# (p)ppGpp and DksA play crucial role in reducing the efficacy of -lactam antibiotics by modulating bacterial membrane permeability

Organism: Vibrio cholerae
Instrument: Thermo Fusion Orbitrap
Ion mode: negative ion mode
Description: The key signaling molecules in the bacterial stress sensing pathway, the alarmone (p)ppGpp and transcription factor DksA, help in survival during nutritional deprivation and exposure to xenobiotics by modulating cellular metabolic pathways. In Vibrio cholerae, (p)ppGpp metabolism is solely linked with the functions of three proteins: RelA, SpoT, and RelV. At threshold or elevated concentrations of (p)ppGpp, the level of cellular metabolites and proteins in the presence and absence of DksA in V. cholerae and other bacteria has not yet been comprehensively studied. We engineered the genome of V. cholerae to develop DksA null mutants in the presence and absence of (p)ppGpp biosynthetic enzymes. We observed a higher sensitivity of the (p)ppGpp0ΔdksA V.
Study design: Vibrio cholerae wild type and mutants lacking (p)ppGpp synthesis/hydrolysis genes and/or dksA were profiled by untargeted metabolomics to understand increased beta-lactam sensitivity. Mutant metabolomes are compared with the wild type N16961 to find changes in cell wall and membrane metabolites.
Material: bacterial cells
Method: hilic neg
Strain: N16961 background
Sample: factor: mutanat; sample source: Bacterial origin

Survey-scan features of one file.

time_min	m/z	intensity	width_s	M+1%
3.63	603.9624	9.1e3	16	-
3.63	492.0557	8.0e3	11	-
3.63	530.0117	7.2e3	14	-
3.63	601.9653	6.8e3	12	-
3.63	166.8332	4.9e3	39	-
3.66	296.1002	1.7e4	28	-
3.66	565.9883	1.6e4	14	-
3.66	267.1301	1.0e4	9	-
3.66	528.0324	7.9e3	12	-
3.66	302.1722	7.6e3	16	-
3.66	158.9390	6.9e3	46	-
3.66	363.0060	5.6e3	32	-
3.66	362.0844	5.1e3	18	-
3.69	567.9855	1.1e4	16	-
3.69	530.0294	6.7e3	16	-
3.69	674.7108	6.0e3	7	-
3.69	404.0019	5.0e3	23	-
3.72	641.9183	6.8e3	9	-
3.72	676.7075	6.8e3	12	-
3.72	715.8510	6.6e3	9	-
3.75	130.9574	1.1e4	30	-
3.75	187.0611	6.5e3	20	-
3.75	208.0477	6.3e3	18	-
3.75	292.8378	6.1e3	16	-
3.75	302.8668	5.2e3	16	-
3.78	299.9046	2.4e4	16	-
3.78	110.8999	1.9e4	21	-
3.78	151.0389	1.4e4	16	-
3.78	248.0193	1.2e4	23	-
3.78	390.6554	1.2e4	20	-
3.78	268.7932	1.1e4	16	-
3.78	269.0548	1.1e4	30	-
3.78	177.0920	1.0e4	165	-
3.78	297.2437	1.0e4	87	-
3.78	244.7875	9.4e3	23	-
3.78	108.0214	8.2e3	28	-
3.78	320.7175	8.0e3	18	-
3.78	115.9205	7.9e3	14	-
3.78	139.9754	7.4e3	117	-
3.78	191.0561	7.2e3	62	-
3.78	309.9336	5.3e3	11	-
3.78	242.2209	4.9e3	32	-
3.81	256.7672	4.5e4	21	-
3.81	257.8194	4.5e4	46	-
3.81	135.9208	4.5e4	20	-
3.81	255.8223	4.3e4	48	-
3.81	335.8813	3.6e4	16	-
3.81	223.9748	3.5e4	18	-
3.81	297.9074	3.4e4	16	-
3.81	333.8841	2.8e4	16	-
3.81	234.0036	2.2e4	18	-
3.81	146.9658	2.1e4	18	-
3.81	259.9516	1.7e4	14	-
3.81	243.9775	1.5e4	11	-
3.81	240.7933	1.4e4	18	-
3.81	162.8421	1.3e4	14	-
3.81	484.5568	1.3e4	18	-
3.81	690.3807	1.1e4	20	-
3.81	121.9439	1.1e4	16	-
3.81	266.7961	1.0e4	18	-
3.81	688.3835	1.0e4	14	-
3.81	542.5153	9.9e3	12	-
3.81	704.3575	9.7e3	14	-
3.81	245.9746	9.4e3	9	-
3.81	630.4247	9.3e3	14	-
3.81	336.1586	9.1e3	11	-
3.81	117.9285	8.8e3	23	-
3.81	216.0514	8.7e3	66	-
3.81	166.8605	8.2e3	25	-
3.81	357.7188	8.1e3	18	-
3.81	283.9306	7.7e3	12	-
3.81	122.0326	7.5e3	136	-
3.81	171.0298	7.5e3	9	-
3.81	373.8374	7.3e3	11	-
3.81	342.7257	7.1e3	11	-
3.81	692.3781	6.8e3	16	-
3.81	314.7311	6.5e3	12	-
3.81	674.4067	6.4e3	11	-
3.81	345.1782	6.0e3	27	-
3.81	486.5543	6.0e3	14	-
3.81	154.0369	6.0e3	39	-
3.81	634.4196	5.9e3	9	-
3.81	618.4455	5.9e3	11	-
3.81	280.8117	5.5e3	11	-
3.81	655.3786	5.4e3	9	-
3.81	324.9139	5.4e3	11	-
3.81	218.0296	5.0e3	14	-
3.84	186.0188	5.5e4	16	-
3.84	334.6942	4.5e4	21	-
3.84	133.0154	4.1e4	25	-
3.84	260.7615	3.6e4	20	-
3.84	182.8345	3.4e4	20	-
3.84	316.7230	3.0e4	23	-
3.84	220.9710	2.5e4	21	-
3.84	408.6269	2.4e4	18	-
3.84	120.9276	2.4e4	21	-
3.84	406.6297	2.3e4	18	-
3.84	318.7202	2.2e4	21	-
3.84	482.5595	2.1e4	16	-
3.84	480.5622	2.0e4	18	-
3.84	242.7904	1.9e4	20	-
3.84	188.0158	1.8e4	16	-
3.84	314.7260	1.7e4	23	-
3.84	319.9073	1.7e4	18	-
3.84	317.9102	1.5e4	14	-
3.84	137.9178	1.4e4	21	-
3.84	392.6527	1.4e4	16	-
3.84	410.6242	1.4e4	16	-
3.84	444.2467	1.3e4	9	-
3.84	300.8694	1.2e4	18	-
3.84	307.9363	1.2e4	18	-
3.84	466.5851	1.1e4	20	-
3.84	225.9719	1.1e4	16	-
3.84	464.5877	1.1e4	18	-
3.84	181.0479	1.0e4	18	-
3.84	281.9334	1.0e4	14	-
3.84	261.9486	1.0e4	16	-
3.84	208.0008	1.0e4	16	-
3.84	359.7160	1.0e4	20	-
3.84	554.4950	9.9e3	14	-
3.84	300.7491	9.7e3	16	-
3.84	276.8248	9.0e3	23	-
3.84	708.3521	9.0e3	12	-
3.84	262.7589	8.9e3	20	-
3.84	229.0485	8.6e3	16	-
3.84	468.5828	7.5e3	14	-
3.84	261.8928	7.1e3	43	-
3.84	283.7862	6.9e3	20	-
3.84	361.7134	6.8e3	23	-
3.84	288.1568	6.7e3	12	-
3.84	707.5415	6.5e3	7	-
3.84	304.0635	6.5e3	14	-
3.84	278.8223	6.5e3	16	-
3.84	282.8089	6.4e3	11	-
3.84	317.9651	6.4e3	9	-
3.84	338.6890	6.0e3	14	-
3.84	612.4541	5.8e3	11	-
3.84	376.7991	5.6e3	7	-
3.84	343.7420	5.5e3	21	-
3.84	412.6215	5.4e3	9	-
3.84	374.8020	5.3e3	9	-
3.84	702.3601	5.2e3	7	-
3.84	314.8850	5.1e3	16	-
3.84	301.9362	5.0e3	11	-
3.86	94.9249	4.8e4	20	-
3.86	119.9468	3.4e4	16	-
3.86	102.9567	2.3e4	18	-
3.86	336.6915	2.0e4	20	-
3.86	302.0664	1.9e4	18	-
3.86	259.8162	1.7e4	41	-
3.86	250.9732	1.6e4	20	-
3.86	162.9398	1.3e4	18	-
3.86	337.8785	1.3e4	16	-
3.86	556.4921	1.2e4	16	-
3.86	164.8393	1.1e4	18	-
3.86	290.8405	1.1e4	20	-
3.86	285.7834	1.0e4	18	-
3.86	391.0212	9.9e3	137	-
3.86	558.4894	9.7e3	14	-
3.86	180.0162	9.1e3	16	-
3.86	614.4506	9.1e3	14	-
3.86	222.9681	8.8e3	57	-
3.86	96.9219	8.5e3	21	-
3.86	478.5651	8.4e3	14	-
3.86	234.9992	8.1e3	11	-
3.86	257.2399	7.6e3	160	-
3.86	310.8981	7.5e3	20	-
3.86	988.1084	7.1e3	12	-
3.86	104.9537	7.1e3	20	-
3.86	331.1626	7.1e3	19	-
3.86	276.8641	6.7e3	7	-
3.86	252.9704	6.5e3	11	-
3.86	304.0342	6.4e3	12	-
3.86	301.9021	6.3e3	14	-
3.86	509.5786	6.2e3	12	-
3.86	321.9044	6.0e3	9	-
3.86	388.6582	5.6e3	16	-
3.86	984.1138	5.3e3	11	-
3.86	286.8537	5.1e3	23	-
3.86	986.1115	5.0e3	11	-
3.86	102.0640	5.0e3	53	-
3.86	302.7463	5.0e3	9	-
3.89	330.6999	3.3e4	23	-
3.89	211.0014	1.5e4	12	-
3.89	159.0298	1.1e4	23	-
3.89	540.5182	1.1e4	20	-
3.89	404.6324	9.0e3	18	-
3.89	632.4222	8.4e3	16	-
3.89	538.5208	8.3e3	14	-
3.89	168.8576	7.4e3	16	-
3.89	686.3868	7.2e3	12	-
3.89	394.6501	6.8e3	18	-
3.89	213.8798	6.5e3	12	-
3.89	173.1182	6.0e3	46	-
3.89	560.4868	5.6e3	12	-
3.92	278.0551	5.1e4	16	12
3.92	186.8286	8.2e3	27	-
3.92	277.9922	6.8e3	23	-
3.95	157.1233	4.9e4	193	-
3.98	182.0319	3.4e4	34	-
3.98	93.0456	2.8e4	11	-
3.98	376.7731	2.7e4	28	-
3.98	526.6355	1.8e4	34	-
3.98	237.0916	1.4e4	30	-
3.98	434.7316	1.3e4	30	-
3.98	327.0949	1.3e4	12	-
3.98	512.6587	1.2e4	34	-
3.98	385.1005	8.3e3	23	-
3.98	734.4571	6.4e3	27	-
3.98	386.8021	5.4e3	16	-
4.01	333.0232	1.7e4	19	-
4.01	117.0336	1.3e4	16	-
4.01	438.7263	1.3e4	27	-
4.01	288.0839	1.3e4	27	-
4.01	323.0037	8.3e3	14	-
4.01	139.0260	7.6e3	39	-
4.01	322.8433	7.4e3	27	-
4.01	314.8669	6.5e3	32	-
4.01	317.0492	5.5e3	23	-
4.01	322.8981	5.3e3	18	-
4.04	304.8377	3.9e4	27	-
4.04	252.9524	2.2e4	21	-
4.04	450.7057	1.8e4	32	-
4.04	312.8694	1.3e4	23	-
4.04	342.8118	1.2e4	28	-
4.04	414.7470	1.2e4	32	-
4.04	335.0496	1.1e4	9	-
4.04	117.3558	7.0e3	14	-
4.04	326.8850	6.2e3	25	-
4.04	168.0180	6.2e3	12	-
4.04	250.9078	6.2e3	19	-
4.04	666.6448	6.0e3	18	-
4.04	646.6420	5.3e3	14	-
4.07	340.8144	3.1e4	25	-
4.07	420.8672	2.2e4	16	-
4.07	266.8818	1.8e4	25	-
4.07	532.7557	1.6e4	16	-
4.07	444.8464	1.6e4	16	-
4.07	285.0479	1.6e4	14	-
4.07	362.7963	1.5e4	28	-
4.07	498.7764	1.5e4	18	-
4.07	306.8353	1.2e4	27	-
4.07	235.9186	1.1e4	27	-
4.07	608.6862	1.0e4	18	-
4.07	364.7937	9.5e3	28	-
4.07	412.7499	8.6e3	23	-
4.07	556.7351	8.5e3	18	-
4.07	116.6830	8.4e3	19	-
4.07	572.7089	8.2e3	21	-
4.07	370.9138	8.1e3	11	-
4.07	674.7621	7.7e3	11	-
4.07	404.8934	7.4e3	12	-
4.07	243.8813	7.4e3	16	-
4.07	350.9119	7.3e3	16	-
4.07	139.0011	6.7e3	16	-
4.07	610.6831	6.7e3	19	-
4.07	764.6686	6.6e3	7	-
4.07	606.6886	6.4e3	16	-
4.07	296.8954	6.3e3	16	-
4.07	270.8927	5.4e3	11	-
4.07	554.7377	5.3e3	11	-
4.07	796.5040	5.0e3	16	-
4.07	416.8477	4.9e3	16	-
4.10	310.9579	5.4e4	12	-
4.10	185.0220	4.8e4	11	-
4.10	277.8610	4.0e4	18	-
4.10	384.8905	3.9e4	14	-
4.10	279.8581	3.9e4	18	-
4.10	460.8205	3.7e4	16	-
4.10	348.9138	3.6e4	16	-
4.10	199.8050	3.6e4	18	-
4.10	117.0035	2.5e4	12	-
4.10	264.8846	2.3e4	27	-
4.10	286.8666	2.2e4	28	-
4.10	332.9398	2.1e4	12	-
4.10	386.8879	1.9e4	16	-
4.10	496.7790	1.9e4	18	-
4.10	534.7530	1.9e4	18	-
4.10	422.8645	1.8e4	16	-
4.10	428.9845	1.8e4	11	-
4.10	540.8734	1.7e4	12	-
4.10	214.9964	1.7e4	18	-
4.10	368.9165	1.6e4	16	-
4.10	294.9840	1.4e4	14	-
4.10	502.9172	1.3e4	11	-
4.10	466.9403	1.3e4	11	-
4.10	330.9607	1.2e4	12	-
4.10	117.0325	1.2e4	18	-
4.10	241.8842	1.2e4	18	-
4.10	462.8180	1.2e4	14	-
4.10	200.9807	1.2e4	21	-
4.10	518.7791	1.1e4	16	-
4.10	222.9627	1.1e4	23	-
4.10	406.8725	1.0e4	16	-
4.10	424.8440	9.8e3	14	-
4.10	500.7740	8.9e3	12	-
4.10	614.8058	8.8e3	11	-
4.10	240.9349	8.4e3	14	-
4.10	336.9139	8.3e3	21	-
4.10	542.8706	8.2e3	11	-
4.10	214.9309	8.1e3	21	-
4.10	516.7817	7.6e3	16	-
4.10	185.0067	7.5e3	14	-
4.10	682.6183	7.4e3	21	-
4.10	616.8034	7.3e3	9	-
4.10	357.2145	7.1e3	11	-
4.10	236.9784	6.4e3	11	-
4.10	524.8991	6.3e3	7	-
4.10	398.7730	6.2e3	23	-
4.10	158.9117	5.6e3	62	-
4.10	766.6656	5.5e3	9	-
4.10	578.8292	5.1e3	11	-
4.10	194.9471	5.0e3	14	-
4.10	405.7896	4.9e3	14	-
4.13	238.9367	4.4e4	23	-
4.13	458.8231	3.9e4	16	-
4.13	442.8490	2.3e4	16	-
4.13	212.9339	2.0e4	25	-
4.13	288.8637	1.8e4	27	-
4.13	216.9447	1.7e4	25	-
4.13	281.8551	1.5e4	16	-
4.13	480.8049	1.2e4	18	-
4.13	482.8023	1.0e4	16	-
4.13	485.2731	9.4e3	11	-
4.13	312.9561	9.4e3	14	-
4.13	199.0224	9.1e3	18	-
4.13	408.8701	7.6e3	9	-
4.13	648.6388	5.6e3	12	-
4.16	217.9709	4.5e4	23	-
4.16	146.0457	3.6e4	9	-
4.16	230.9050	3.0e4	21	-
4.16	176.9749	2.3e4	21	-
4.16	117.0041	2.2e4	11	-
4.16	117.0346	2.1e4	16	-
4.16	422.8465	1.5e4	16	-
4.16	154.9751	1.3e4	23	-
4.16	117.0070	1.1e4	21	-
4.16	690.7360	1.1e4	12	-
4.16	117.3569	1.1e4	14	-
4.16	248.9106	9.4e3	25	-
4.16	117.0055	8.8e3	19	-
4.16	320.0544	8.6e3	19	-
4.16	592.7118	8.3e3	16	-
4.16	416.7443	8.3e3	27	-
4.16	201.8020	8.2e3	19	-
4.16	116.6842	6.2e3	9	-
4.16	361.0892	6.0e3	19	-
4.16	235.0461	5.4e3	9	-
4.16	406.8907	5.3e3	9	-
4.16	337.0905	5.0e3	11	-
4.19	302.8405	5.0e4	28	-
4.19	338.8172	2.5e4	27	-
4.19	117.0307	1.8e4	12	-
4.19	380.7678	1.4e4	30	-
4.19	258.0314	1.3e4	18	-
4.19	536.7506	1.2e4	18	-
4.19	324.8405	7.7e3	25	-
4.19	590.7145	5.7e3	16	-
4.19	343.1989	5.0e3	19	-
4.22	201.9969	3.3e4	30	-
4.22	378.7703	3.0e4	30	-
4.22	452.7030	2.9e4	32	-
4.22	454.7003	2.1e4	32	-
4.22	360.7991	1.7e4	34	-
4.22	302.0995	1.4e4	28	-
4.22	472.1324	1.1e4	14	-
4.22	508.6642	8.9e3	30	-
4.22	456.6978	8.1e3	35	-
4.22	435.2697	6.5e3	58	-
4.22	178.0370	6.1e3	23	-
4.22	199.9419	5.3e3	21	-
4.25	436.7289	1.8e4	32	-
4.25	530.6304	9.8e3	30	-
4.25	660.5245	8.7e3	34	-
4.25	514.6563	7.6e3	21	-
4.25	676.4980	7.5e3	37	-
4.25	584.1933	7.4e3	27	-
4.25	604.5632	7.3e3	18	-
4.25	674.5010	6.3e3	32	-
4.25	678.4954	5.6e3	25	-
4.25	588.5890	5.4e3	25	-
4.25	425.9204	5.2e3	11	-
4.28	528.6329	1.6e4	35	-
4.28	586.5915	1.1e4	18	-
4.28	524.6384	1.0e4	35	-
4.28	600.5684	9.9e3	35	-
4.28	584.5943	9.7e3	30	-
4.28	344.1829	7.9e3	19	-
4.28	658.5272	7.7e3	30	-
4.28	662.5217	7.6e3	27	-
4.28	153.0304	7.2e3	19	-
4.28	372.2142	5.6e3	18	-
4.31	510.6615	1.4e4	37	-
4.31	151.0611	1.2e4	25	-
4.31	602.5657	1.1e4	32	-
4.31	149.0454	8.0e3	18	-
4.31	674.4072	6.9e3	16	-
4.31	72.0089	6.7e3	64	-
4.31	268.7933	5.9e3	16	-
4.31	302.7461	5.7e3	21	-
